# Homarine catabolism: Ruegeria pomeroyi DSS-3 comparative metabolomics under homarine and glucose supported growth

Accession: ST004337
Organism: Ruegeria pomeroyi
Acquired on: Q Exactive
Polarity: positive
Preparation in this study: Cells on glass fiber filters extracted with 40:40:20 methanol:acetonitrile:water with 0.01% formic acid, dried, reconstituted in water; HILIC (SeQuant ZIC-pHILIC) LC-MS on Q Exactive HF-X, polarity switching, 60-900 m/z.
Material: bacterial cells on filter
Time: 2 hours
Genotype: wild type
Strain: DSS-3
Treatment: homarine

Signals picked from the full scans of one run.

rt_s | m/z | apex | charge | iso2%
6 | 60.0452 | 1.2e7 | 1 | -
6 | 231.1163 | 4.0e6 | 1 | -
6 | 74.0608 | 2.5e6 | - | -
6 | 99.0558 | 2.0e6 | - | -
6 | 101.0714 | 1.9e6 | - | -
6 | 113.0713 | 1.3e6 | - | -
6 | 84.0451 | 9.5e5 | - | -
6 | 95.0497 | 9.1e5 | - | -
6 | 212.0742 | 8.6e5 | - | -
6 | 71.0611 | 8.0e5 | - | -
6 | 61.0405 | 5.5e5 | - | -
6 | 75.0560 | 5.2e5 | - | -
6 | 76.0400 | 4.9e5 | - | -
6 | 111.0557 | 4.7e5 | - | -
6 | 110.0717 | 4.1e5 | - | -
6 | 102.0918 | 3.9e5 | - | -
6 | 86.0607 | 3.3e5 | - | -
6 | 100.0398 | 3.3e5 | - | -
6 | 210.0585 | 3.2e5 | - | -
6 | 228.0690 | 3.1e5 | - | -
6 | 122.0715 | 3.0e5 | - | -
6 | 102.0554 | 2.6e5 | - | -
6 | 70.0659 | 2.5e5 | - | -
6 | 138.9689 | 2.5e5 | - | -
6 | 111.0797 | 2.2e5 | - | -
6 | 116.0710 | 2.2e5 | - | -
6 | 175.0537 | 2.1e5 | - | -
6 | 105.0452 | 2.0e5 | - | -
7 | 214.0896 | 5.2e7 | 1 | 4
7 | 84.0563 | 5.4e6 | - | -
7 | 158.0271 | 5.1e6 | 1 | -
7 | 371.1014 | 3.6e6 | - | -
7 | 85.0403 | 2.6e6 | - | -
7 | 141.0005 | 1.6e6 | - | -
7 | 126.0664 | 1.4e6 | - | -
7 | 91.0548 | 9.6e5 | - | -
7 | 123.0794 | 8.0e5 | - | -
7 | 112.0509 | 7.0e5 | 1 | 22
7 | 81.0454 | 6.9e5 | - | -
7 | 87.0447 | 5.4e5 | - | -
7 | 73.0404 | 5.3e5 | - | -
7 | 93.0220 | 5.2e5 | - | -
7 | 68.0502 | 4.8e5 | - | -
7 | 72.0815 | 4.6e5 | - | -
7 | 72.0451 | 2.3e5 | - | -
7 | 219.0477 | 2.3e5 | - | -
8 | 74.0972 | 3.2e7 | 1 | -
8 | 102.1283 | 2.1e6 | - | -
8 | 100.1126 | 8.3e5 | - | -
8 | 88.0763 | 7.8e5 | - | -
8 | 139.1232 | 7.3e5 | - | -
8 | 167.1545 | 6.2e5 | - | -
8 | 73.0768 | 5.9e5 | - | -
8 | 113.1078 | 4.0e5 | - | -
8 | 344.3162 | 2.4e5 | - | -
8 | 100.0511 | 2.2e5 | - | -
9 | 87.0559 | 9.1e5 | - | -
9 | 90.0920 | 4.0e5 | - | -
9 | 284.1970 | 4.0e5 | 1 | -
9 | 339.2645 | 3.9e5 | 1 | -
10 | 102.0667 | 2.0e5 | - | -
12 | 88.0512 | 2.9e5 | - | -
13 | 80.0502 | 8.1e5 | 1 | -
20 | 91.0508 | 2.3e5 | - | -
32 | 91.0508 | 2.3e5 | - | -
48 | 118.0655 | 3.0e5 | - | -
73 | 417.2279 | 1.6e6 | 2 | -
73 | 300.1986 | 5.2e5 | - | -
73 | 712.3377 | 3.2e5 | 1 | -
73 | 453.2378 | 2.6e5 | 2 | -
73 | 541.2913 | 2.5e5 | 2 | -
74 | 640.3177 | 9.6e6 | 1 | 9
74 | 816.4227 | 2.7e6 | 1 | 13
74 | 622.3067 | 1.3e6 | 1 | 11
74 | 556.4064 | 9.6e5 | 1 | -
74 | 674.5053 | 8.9e5 | 1 | 11
74 | 732.5472 | 5.5e5 | 1 | -
74 | 790.5890 | 4.2e5 | 1 | -
74 | 672.4902 | 4.2e5 | 1 | -
74 | 698.3593 | 2.3e5 | - | -
74 | 597.3299 | 2.1e5 | - | -
74 | 848.6311 | 2.0e5 | 1 | -
74 | 551.2710 | 1.9e5 | - | -
75 | 609.3232 | 2.3e6 | - | -
75 | 558.4215 | 1.7e6 | 1 | 6
75 | 616.4630 | 1.2e6 | 1 | 8
75 | 573.2516 | 8.0e5 | 1 | -
75 | 614.4469 | 5.6e5 | 1 | -
75 | 612.3232 | 2.8e5 | 1 | -
75 | 528.3741 | 2.1e5 | 1 | -
75 | 542.3900 | 2.0e5 | 1 | -
76 | 568.2964 | 1.4e8 | 1 | 6
77 | 524.2705 | 2.0e6 | 1 | 7
77 | 454.3375 | 7.9e5 | 1 | -
77 | 762.4130 | 3.9e5 | - | -
77 | 390.2229 | 2.3e5 | 2 | -
77 | 300.7003 | 2.1e5 | - | -
78 | 464.2129 | 1.0e6 | 1 | -
78 | 610.3269 | 6.5e5 | - | -
78 | 480.2436 | 3.7e5 | 1 | -
78 | 450.2340 | 2.4e5 | - | -
79 | 586.2705 | 2.6e6 | 1 | -
79 | 496.2751 | 9.0e5 | 1 | -
79 | 596.3270 | 5.6e5 | - | -
79 | 556.2966 | 4.4e5 | 1 | -
79 | 424.2902 | 2.7e5 | 1 | -
79 | 540.3022 | 2.2e5 | - | -
80 | 500.3798 | 2.3e6 | 1 | 6
80 | 498.3642 | 1.4e6 | 1 | -
80 | 586.3064 | 5.6e5 | 1 | -
80 | 584.2920 | 4.6e5 | 1 | -
80 | 470.3335 | 3.2e5 | 1 | -
80 | 484.3478 | 3.0e5 | - | -
80 | 123.1000 | 2.9e5 | - | -
80 | 452.2492 | 2.1e6 | 1 | 4
80 | 243.1830 | 5.2e5 | 2 | -
80 | 438.3066 | 2.7e5 | - | -
81 | 440.3219 | 1.7e6 | 1 | -
81 | 436.2180 | 1.3e6 | 1 | -
81 | 432.2380 | 2.4e5 | - | -
82 | 412.2906 | 3.3e5 | - | -
83 | 396.2956 | 2.0e6 | 1 | -
83 | 92.0375 | 1.0e6 | - | -
83 | 433.2186 | 4.3e5 | - | -
83 | 426.3056 | 3.9e5 | 1 | -
84 | 392.1914 | 1.1e7 | 1 | 3
84 | 514.2861 | 5.4e6 | 1 | 5
84 | 408.2228 | 4.5e6 | 1 | -
84 | 364.1966 | 3.4e6 | 1 | 3
84 | 442.3378 | 2.4e6 | 1 | -
84 | 366.2484 | 4.0e5 | 1 | -
84 | 150.1278 | 3.6e5 | - | -
84 | 380.2642 | 2.8e5 | 1 | -
84 | 368.2634 | 2.8e5 | 1 | -
84 | 410.1661 | 2.3e5 | - | -
85 | 339.2569 | 6.1e5 | - | -
85 | 322.2223 | 2.1e5 | - | -
87 | 338.1445 | 9.0e5 | 1 | -
87 | 348.2017 | 5.4e5 | 1 | -
87 | 367.2692 | 4.8e5 | - | -
87 | 588.2864 | 3.8e5 | - | -
87 | 352.2329 | 2.0e5 | - | -
88 | 320.1704 | 3.8e7 | 1 | 2
88 | 338.2536 | 3.5e6 | - | -
88 | 384.2957 | 2.2e6 | 1 | -
88 | 382.2800 | 1.8e6 | 1 | -
88 | 324.2017 | 1.5e6 | - | -
88 | 338.2173 | 1.0e6 | 1 | -
88 | 303.1438 | 8.1e5 | 1 | -
88 | 361.1968 | 7.7e5 | 1 | -
88 | 343.1000 | 3.1e5 | - | -
89 | 470.2598 | 2.9e5 | 1 | -
89 | 530.2803 | 2.0e5 | - | -
91 | 316.2119 | 1.4e6 | 1 | -
91 | 149.0234 | 6.1e5 | - | -
91 | 308.1704 | 3.3e5 | - | -
91 | 85.0767 | 2.9e5 | - | -
91 | 325.2053 | 2.4e5 | - | -
91 | 293.1384 | 2.4e5 | - | -
92 | 324.2380 | 1.4e6 | 1 | -
92 | 326.2538 | 5.0e5 | - | -
92 | 398.2750 | 2.4e5 | - | -
92 | 290.1598 | 2.3e5 | - | -
92 | 336.1652 | 2.3e5 | - | -
92 | 308.2430 | 2.3e5 | - | -
93 | 309.2271 | 8.3e5 | 1 | -
93 | 163.0754 | 2.5e5 | - | -
93 | 177.0547 | 2.3e5 | - | -
93 | 354.2488 | 2.1e5 | - | -
94 | 350.2174 | 2.3e5 | - | -
94 | 158.1540 | 2.1e5 | - | -
94 | 223.0965 | 2.1e5 | - | -
95 | 338.1810 | 2.8e6 | 1 | 2
95 | 199.1806 | 2.8e5 | - | -
96 | 99.0445 | 2.2e6 | 1 | -
97 | 287.1489 | 7.1e5 | 1 | -
97 | 327.1416 | 2.4e5 | - | -
97 | 340.2329 | 2.2e5 | 1 | -
98 | 266.1599 | 4.9e6 | 1 | 2
98 | 249.1333 | 2.7e6 | 1 | -
98 | 322.1862 | 6.6e5 | - | -
98 | 220.1464 | 4.3e5 | - | -
99 | 118.0655 | 5.3e5 | - | -
99 | 251.1854 | 4.6e5 | 1 | -
99 | 217.1072 | 2.5e5 | - | -
99 | 205.1072 | 2.1e5 | - | -
99 | 294.1547 | 5.0e5 | 1 | -
99 | 299.1101 | 2.6e5 | - | -
99 | 230.1751 | 2.1e5 | - | -
100 | 163.1330 | 6.8e5 | 1 | -
100 | 460.2753 | 2.4e5 | 1 | -
100 | 149.0598 | 2.2e5 | - | -
100 | 277.1283 | 2.1e5 | - | -
101 | 228.1959 | 3.2e5 | - | -
102 | 240.1441 | 4.2e5 | 1 | -
102 | 223.1177 | 2.8e5 | - | -
102 | 352.1604 | 2.4e5 | - | -
103 | 244.1909 | 2.4e5 | 1 | -
104 | 171.1493 | 1.0e6 | 1 | -
104 | 196.1697 | 4.2e5 | 1 | -
104 | 195.1228 | 2.7e5 | - | -
105 | 432.2807 | 2.9e5 | 1 | -
108 | 99.0922 | 3.9e5 | - | -
108 | 193.1436 | 3.3e5 | 1 | -
110 | 184.1697 | 2.3e6 | 1 | -
110 | 156.1384 | 5.5e5 | 1 | -
110 | 388.2542 | 3.3e5 | 1 | -
110 | 284.1704 | 3.0e5 | 1 | -
111 | 344.2281 | 3.5e5 | 1 | -
111 | 267.1440 | 2.4e5 | 1 | -
115 | 300.2017 | 3.1e5 | 1 | -
118 | 272.1857 | 2.6e5 | 1 | -
120 | 151.0915 | 2.2e5 | 1 | -
121 | 239.1491 | 2.4e5 | 1 | -
126 | 118.0655 | 3.5e5 | - | -
127 | 114.0917 | 5.3e6 | 1 | -
127 | 102.0918 | 8.4e5 | 1 | -
128 | 195.1228 | 1.0e7 | 1 | 1
128 | 212.1493 | 1.8e6 | 1 | -
128 | 133.0861 | 2.8e5 | - | -
128 | 130.0865 | 2.2e5 | - | -
128 | 312.2017 | 2.0e5 | 1 | -
128 | 177.1122 | 2.0e5 | 1 | 10
128 | 246.2065 | 2.0e5 | 1 | -
129 | 370.1710 | 2.4e5 | 1 | -
130 | 110.0605 | 3.8e5 | - | -
131 | 284.1341 | 3.4e5 | - | -
131 | 135.0967 | 3.1e5 | 1 | -
132 | 239.1391 | 9.2e5 | - | -
133 | 202.1803 | 3.7e6 | 1 | -
133 | 284.1705 | 1.7e6 | 1 | 3
133 | 267.1440 | 8.0e5 | 1 | -
133 | 213.0735 | 5.8e5 | - | -
133 | 249.1335 | 2.9e5 | - | -
133 | 191.0920 | 2.2e5 | - | -
133 | 872.3337 | 2.0e5 | 1 | 25
134 | 98.0718 | 3.8e6 | - | -
134 | 112.0873 | 2.0e6 | - | -
134 | 151.0967 | 1.5e6 | 1 | -
134 | 140.0819 | 1.4e6 | - | -
134 | 97.0765 | 1.3e6 | - | -
134 | 110.0717 | 1.2e6 | - | -
134 | 101.0714 | 1.2e6 | - | -
134 | 122.0715 | 1.2e6 | - | -
134 | 124.0871 | 8.7e5 | - | -
134 | 73.0767 | 8.2e5 | - | -
134 | 168.1232 | 7.4e5 | - | -
134 | 154.0976 | 5.9e5 | - | -
134 | 125.0824 | 5.6e5 | - | -
134 | 126.0664 | 4.8e5 | - | -
134 | 95.0609 | 4.4e5 | - | -
134 | 139.0977 | 3.8e5 | - | -
134 | 138.0663 | 3.5e5 | - | -
134 | 99.0558 | 3.3e5 | - | -
134 | 125.0712 | 3.2e5 | - | -
134 | 84.0563 | 3.2e5 | - | -
134 | 113.0713 | 3.2e5 | - | -
134 | 86.0607 | 3.0e5 | - | -
134 | 85.0767 | 3.0e5 | - | -
134 | 111.0921 | 3.0e5 | - | -
134 | 128.0820 | 2.9e5 | - | -
134 | 102.0667 | 2.8e5 | - | -
134 | 117.0662 | 2.8e5 | - | -
134 | 114.0665 | 2.5e5 | - | -
134 | 145.0973 | 2.5e5 | - | -
134 | 127.0868 | 2.4e5 | - | -
134 | 115.0870 | 2.3e5 | - | -
134 | 208.1188 | 2.3e5 | - | -
134 | 109.0764 | 2.2e5 | - | -
134 | 111.0556 | 2.2e5 | - | -
134 | 204.1238 | 2.1e5 | - | -
135 | 100.0762 | 6.6e5 | 1 | -
138 | 61.0404 | 2.0e5 | - | -
145 | 178.1227 | 2.6e5 | - | -
149 | 200.2374 | 1.3e6 | 1 | -
155 | 98.0718 | 4.9e5 | - | -
167 | 123.0555 | 3.5e5 | - | -
182 | 98.0718 | 2.7e5 | - | -
185 | 234.0771 | 1.0e6 | - | -
186 | 86.0607 | 2.1e5 | - | -
202 | 98.0718 | 4.3e6 | - | -
202 | 101.0714 | 3.0e6 | - | -
202 | 73.0767 | 2.1e6 | - | -
202 | 112.0873 | 1.2e6 | - | -
202 | 97.0765 | 8.7e5 | - | -
202 | 102.0666 | 7.7e5 | - | -
202 | 140.0819 | 7.5e5 | - | -
202 | 110.0717 | 6.1e5 | - | -
202 | 117.0662 | 4.7e5 | - | -
202 | 124.0871 | 4.5e5 | - | -
202 | 89.0715 | 4.5e5 | - | -
202 | 103.0870 | 3.8e5 | - | -
202 | 154.0976 | 3.7e5 | - | -
202 | 137.0823 | 3.7e5 | - | -
202 | 115.0869 | 3.6e5 | - | -
202 | 87.0559 | 3.5e5 | - | -
202 | 84.0563 | 3.4e5 | - | -
202 | 128.0820 | 3.3e5 | - | -
202 | 85.0767 | 3.3e5 | - | -
202 | 122.0715 | 3.2e5 | - | -
202 | 126.0664 | 3.2e5 | - | -
202 | 75.0560 | 3.1e5 | - | -
202 | 145.0972 | 2.9e5 | - | -
202 | 114.0665 | 2.8e5 | - | -
202 | 113.0713 | 2.7e5 | - | -
202 | 131.0817 | 2.7e5 | - | -
202 | 151.0976 | 2.6e5 | - | -
202 | 156.0769 | 2.3e5 | - | -
202 | 127.0868 | 2.3e5 | - | -
202 | 136.0870 | 2.3e5 | - | -
202 | 99.0558 | 2.2e5 | - | -
202 | 100.0510 | 2.2e5 | - | -
202 | 125.0824 | 2.1e5 | - | -
202 | 167.0928 | 2.0e5 | - | -
214 | 153.0739 | 1.1e6 | 1 | -
215 | 171.0844 | 2.1e6 | - | -
217 | 101.0714 | 2.4e5 | - | -
217 | 73.0768 | 2.3e5 | - | -
218 | 98.0718 | 5.6e5 | - | -
219 | 124.0395 | 3.2e5 | 1 | -
221 | 170.0813 | 1.9e6 | - | -
221 | 152.0707 | 2.7e5 | - | -
230 | 252.1092 | 4.3e5 | 1 | -
236 | 61.0404 | 2.1e5 | - | -
245 | 98.0718 | 6.0e5 | - | -
245 | 101.0714 | 3.0e5 | - | -
245 | 73.0768 | 2.6e5 | - | -
245 | 194.0674 | 2.1e5 | 1 | -
246 | 338.3418 | 4.4e5 | - | -
246 | 118.0655 | 3.3e5 | - | -
247 | 86.0607 | 2.0e5 | - | -
248 | 130.1592 | 4.4e6 | 1 | -
248 | 181.1274 | 1.7e6 | 1 | -
248 | 164.1009 | 4.9e5 | 1 | -
248 | 131.1626 | 4.1e5 | 1 | -
248 | 144.1748 | 2.4e5 | 1 | -
255 | 114.0917 | 2.4e5 | - | -
265 | 141.1135 | 3.8e5 | 1 | -
267 | 123.1000 | 2.8e5 | - | -
274 | 88.0763 | 6.7e5 | 1 | -
274 | 383.1531 | 3.0e5 | - | -
282 | 276.1959 | 8.8e5 | - | -
282 | 118.0654 | 3.5e5 | - | -
283 | 114.0917 | 2.6e5 | - | -
288 | 83.0610 | 3.0e6 | 1 | -
291 | 166.0802 | 5.3e5 | - | -
293 | 269.1012 | 3.7e5 | - | -
294 | 152.0707 | 2.4e5 | - | -
295 | 268.1039 | 3.3e7 | 1 | 1
298 | 136.0619 | 3.2e6 | 1 | 3
299 | 98.0718 | 1.8e6 | - | -
299 | 101.0714 | 8.5e5 | - | -
299 | 73.0767 | 6.3e5 | - | -
299 | 112.0873 | 5.6e5 | - | -
299 | 140.0819 | 4.3e5 | - | -
299 | 97.0765 | 3.9e5 | - | -
299 | 110.0716 | 3.9e5 | - | -
299 | 124.0872 | 2.5e5 | - | -
299 | 122.0715 | 2.4e5 | - | -
299 | 102.0667 | 2.2e5 | - | -
308 | 118.0654 | 3.5e5 | - | -
322 | 98.0718 | 2.8e5 | - | -
333 | 98.0718 | 3.7e5 | - | -
333 | 143.0835 | 2.2e5 | - | -
336 | 166.0864 | 1.2e6 | 1 | -
337 | 120.0811 | 9.0e5 | 1 | -
338 | 97.0845 | 2.6e5 | - | -
344 | 118.0654 | 4.0e5 | - | -
345 | 128.1311 | 2.1e5 | - | -
346 | 122.0967 | 3.4e6 | - | -
346 | 174.1366 | 3.2e5 | - | -
347 | 178.1591 | 2.5e5 | - | -
350 | 98.0718 | 7.6e5 | - | -
350 | 112.0873 | 4.8e5 | - | -
350 | 97.0766 | 3.9e5 | - | -
350 | 110.0717 | 2.3e5 | - | -
350 | 124.0873 | 2.0e5 | - | -
352 | 97.0845 | 7.3e5 | - | -
359 | 261.1211 | 2.2e5 | - | -
362 | 144.0843 | 2.0e5 | - | -
363 | 97.0845 | 1.1e6 | 1 | -
363 | 147.0917 | 2.3e5 | - | -
364 | 141.0738 | 1.2e8 | 1 | 2
364 | 142.0800 | 3.7e7 | 1 | -
364 | 199.1270 | 3.6e6 | - | -
364 | 200.1338 | 1.1e6 | 1 | -
364 | 140.0678 | 4.9e5 | - | -
367 | 136.1122 | 5.1e5 | - | -
367 | 98.0908 | 3.2e5 | - | -
368 | 92.0375 | 1.1e6 | - | -
368 | 123.1000 | 3.2e5 | - | -
368 | 161.1074 | 2.0e5 | - | -
370 | 110.0717 | 3.9e5 | - | -
370 | 122.0715 | 3.5e5 | - | -
371 | 98.0718 | 2.8e6 | - | -
371 | 73.0767 | 1.5e6 | - | -
371 | 101.0714 | 1.2e6 | - | -
371 | 140.0820 | 6.1e5 | - | -
371 | 97.0766 | 5.6e5 | - | -
371 | 102.0667 | 3.4e5 | - | -
